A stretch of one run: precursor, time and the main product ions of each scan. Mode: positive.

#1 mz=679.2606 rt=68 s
<peaks>
365.136 100
337.102 52
366.136 22
367.144 9
490.034 5
567.387 4
149.051 4
288.851 3
371.093 3
582.952 3
189.040 3
283.998 3
330.120 3
284.071 3
526.114 3
201.008 2
338.102 2
366.701 2
627.957 2
178.995 2
449.946 2
454.010 2
480.942 2
590.244 2
304.040 2
337.044 2
363.074 2
422.396 2
592.023 2
333.205 2
486.070 2
562.011 2
339.099 2
472.576 2
322.891 2
331.079 2
</peaks>

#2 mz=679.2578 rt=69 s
<peaks>
365.137 100
337.106 40
366.139 22
338.108 12
367.144 5
663.974 3
418.448 2
</peaks>

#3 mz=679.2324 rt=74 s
<peaks>
365.135 100
337.106 58
366.141 27
338.108 12
337.061 10
367.141 5
273.049 3
207.068 3
465.927 3
569.078 3
337.196 3
429.010 3
610.079 3
151.040 2
157.083 2
505.780 2
507.530 2
365.069 2
365.895 2
366.086 2
577.999 2
225.110 2
341.135 2
634.022 2
</peaks>

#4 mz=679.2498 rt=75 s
<peaks>
365.136 100
337.107 68
366.141 29
338.112 15
367.142 5
339.123 5
348.108 4
502.473 4
366.078 3
267.110 3
358.981 3
348.905 3
358.033 3
470.498 3
671.585 3
365.035 2
203.058 2
656.008 2
393.932 2
589.648 2
636.350 2
336.789 2
514.921 2
530.456 2
593.138 2
640.251 2
</peaks>

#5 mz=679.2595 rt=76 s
<peaks>
365.137 100
337.107 62
366.138 23
338.106 8
339.110 4
365.047 3
639.931 3
307.715 2
605.947 2
283.023 2
450.995 2
301.156 2
555.319 2
593.072 2
</peaks>

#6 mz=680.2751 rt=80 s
<peaks>
365.135 100
337.106 47
366.141 22
338.110 10
365.066 4
367.145 3
338.075 3
470.000 2
</peaks>

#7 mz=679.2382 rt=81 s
<peaks>
365.135 100
337.104 76
366.140 29
338.105 10
337.143 4
488.937 4
367.134 4
405.479 3
306.796 3
163.071 3
436.980 2
540.896 2
293.096 2
339.117 2
105.910 2
365.015 2
318.957 2
641.682 2
</peaks>

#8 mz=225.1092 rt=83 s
<peaks>
225.108 100
126.051 11
151.026 8
205.086 8
99.044 8
148.996 8
202.988 8
191.022 7
210.089 7
223.046 6
81.034 6
132.972 6
141.064 6
155.067 6
202.008 6
190.964 6
83.052 5
174.980 5
107.083 4
207.095 4
152.951 4
167.043 4
200.953 4
151.116 4
95.049 4
</peaks>

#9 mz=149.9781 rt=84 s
<peaks>
105.035 100
149.977 50
106.038 21
129.040 10
140.025 9
87.043 9
118.936 8
122.018 7
130.990 6
</peaks>

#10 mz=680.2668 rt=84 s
<peaks>
365.137 100
337.106 48
366.141 17
338.104 11
</peaks>

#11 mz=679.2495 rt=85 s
<peaks>
365.134 100
337.106 74
366.140 27
338.108 12
319.151 4
339.109 4
663.778 3
398.877 3
145.022 3
549.347 3
365.064 3
367.141 3
337.898 3
364.711 3
149.061 3
421.024 3
421.959 3
243.094 2
263.074 2
340.109 2
490.903 2
291.062 2
291.934 2
215.119 2
399.949 2
537.869 2
304.967 2
554.721 2
</peaks>

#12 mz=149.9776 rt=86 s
<peaks>
149.977 100
105.034 86
95.051 8
106.035 8
116.004 7
134.955 6
121.039 5
122.017 5
121.967 5
115.008 5
140.947 4
</peaks>

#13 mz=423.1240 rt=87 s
<peaks>
291.086 100
139.036 46
147.045 21
123.044 19
166.060 14
318.928 11
169.050 10
165.060 10
199.093 9
261.926 9
152.999 8
285.063 8
215.116 8
371.079 8
179.070 7
170.973 7
237.052 7
189.055 6
247.009 6
162.976 6
191.029 6
149.056 6
319.190 6
292.091 5
334.799 5
368.824 5
331.093 5
164.075 5
404.942 5
136.049 5
198.996 5
</peaks>

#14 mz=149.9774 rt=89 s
<peaks>
149.979 100
105.034 37
106.039 7
123.083 6
131.976 6
90.000 4
95.045 4
126.043 4
77.038 4
80.060 3
114.092 3
</peaks>

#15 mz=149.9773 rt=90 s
<peaks>
149.977 100
105.035 42
106.040 29
128.019 6
</peaks>

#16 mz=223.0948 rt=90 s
<peaks>
223.094 100
105.032 6
198.961 4
143.086 3
201.043 3
149.060 3
148.985 3
205.201 3
176.043 3
182.987 2
149.099 2
205.090 2
125.092 2
150.100 2
177.162 2
200.124 2
172.943 2
207.099 2
96.050 2
215.019 2
173.062 2
199.079 2
213.061 2
86.095 2
158.976 2
194.988 2
126.969 2
209.064 2
</peaks>

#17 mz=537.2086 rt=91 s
<peaks>
337.103 100
338.108 13
225.112 12
535.126 6
223.098 5
338.076 3
365.116 3
461.020 3
358.111 3
382.276 3
213.089 3
226.016 3
496.543 3
412.025 3
139.035 3
316.030 3
451.014 3
261.073 2
337.055 2
405.235 2
140.046 2
199.016 2
405.992 2
</peaks>

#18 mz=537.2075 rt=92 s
<peaks>
337.104 100
338.112 21
225.111 10
223.098 5
140.041 4
535.133 4
337.222 3
365.136 3
329.096 3
427.105 3
285.076 3
221.073 3
249.948 3
358.362 2
382.116 2
276.024 2
284.049 2
511.084 2
187.036 2
431.943 2
472.318 2
</peaks>

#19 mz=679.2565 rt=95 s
<peaks>
365.136 100
337.104 57
366.140 26
338.113 10
365.071 2
337.018 2
</peaks>

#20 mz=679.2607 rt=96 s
<peaks>
365.137 100
337.105 55
366.141 24
338.110 9
367.131 6
337.042 4
339.107 3
365.078 2
</peaks>

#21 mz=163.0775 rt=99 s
<peaks>
163.075 100
105.034 56
147.076 8
127.034 6
83.039 5
122.058 5
154.992 5
108.944 5
117.057 5
106.037 4
</peaks>

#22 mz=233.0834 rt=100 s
<peaks>
215.026 100
197.013 46
216.139 40
105.029 35
218.046 35
159.047 34
113.062 33
172.965 33
159.111 32
209.061 29
179.002 28
216.021 28
151.077 25
187.968 25
196.970 23
191.064 18
215.128 18
</peaks>

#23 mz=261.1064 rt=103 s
<peaks>
261.106 100
220.032 17
242.099 15
177.002 11
131.087 9
235.087 9
195.043 9
150.099 8
171.011 8
137.098 8
156.141 8
123.080 8
217.077 8
243.177 7
213.085 7
149.057 7
176.902 6
189.012 6
148.986 6
</peaks>

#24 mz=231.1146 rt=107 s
<peaks>
105.032 100
209.067 71
158.094 59
215.024 47
219.078 25
99.116 21
160.029 20
207.065 20
117.006 19
192.080 18
114.997 17
213.113 16
143.072 16
154.065 15
159.889 15
160.985 13
189.021 13
216.035 13
199.020 12
145.077 12
159.098 12
</peaks>

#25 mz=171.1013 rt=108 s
<peaks>
171.101 100
109.066 11
157.043 11
81.071 10
105.035 9
142.128 8
130.062 8
125.987 7
154.022 7
138.017 7
152.039 6
132.003 5
167.947 5
</peaks>

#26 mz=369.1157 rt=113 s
<peaks>
369.118 100
291.936 14
283.117 14
180.096 11
239.022 10
356.984 10
197.083 9
285.051 9
163.026 9
235.156 9
334.962 9
367.138 9
84.050 8
169.049 8
154.077 8
234.064 8
331.158 7
333.022 7
199.150 7
349.222 7
198.035 6
287.881 6
293.189 6
160.992 6
335.003 6
218.996 5
238.075 5
326.071 5
334.121 5
367.177 5
</peaks>

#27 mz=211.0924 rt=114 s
<peaks>
149.060 100
105.033 32
211.095 23
150.063 20
194.138 14
150.045 10
193.125 10
174.036 6
175.145 6
100.993 5
178.045 5
199.045 5
87.045 5
195.066 5
186.975 5
187.029 5
126.062 5
188.926 4
151.076 4
169.115 4
180.098 4
113.963 4
150.102 4
122.055 4
203.022 4
165.105 3
160.988 3
</peaks>

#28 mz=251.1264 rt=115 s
<peaks>
251.127 100
206.116 22
205.153 13
120.035 9
191.022 9
127.033 8
132.078 8
95.046 8
206.060 7
130.062 6
204.902 6
215.112 6
233.126 6
210.971 5
</peaks>

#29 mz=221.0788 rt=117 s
<peaks>
221.076 100
215.019 19
174.020 12
171.048 11
202.083 11
198.036 10
189.033 10
212.974 9
194.063 9
87.033 8
165.084 8
197.004 8
169.047 6
179.006 6
105.035 6
123.009 6
</peaks>

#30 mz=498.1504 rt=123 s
<peaks>
185.081 100
498.149 67
227.091 18
153.054 15
133.052 14
317.083 14
85.027 13
209.082 12
259.063 12
194.059 10
299.107 9
281.101 9
170.058 9
197.081 8
317.129 8
154.062 8
406.110 8
186.078 7
385.087 7
340.095 6
198.086 6
495.245 6
337.100 6
115.045 5
195.072 5
453.075 5
288.013 5
261.030 5
283.151 5
182.056 5
185.047 5
282.104 5
329.130 5
238.035 5
315.091 5
453.130 5
</peaks>

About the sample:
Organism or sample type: Homo sapiens
Mass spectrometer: maXis
Material: feces
Data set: Danone fermentation study
Accession: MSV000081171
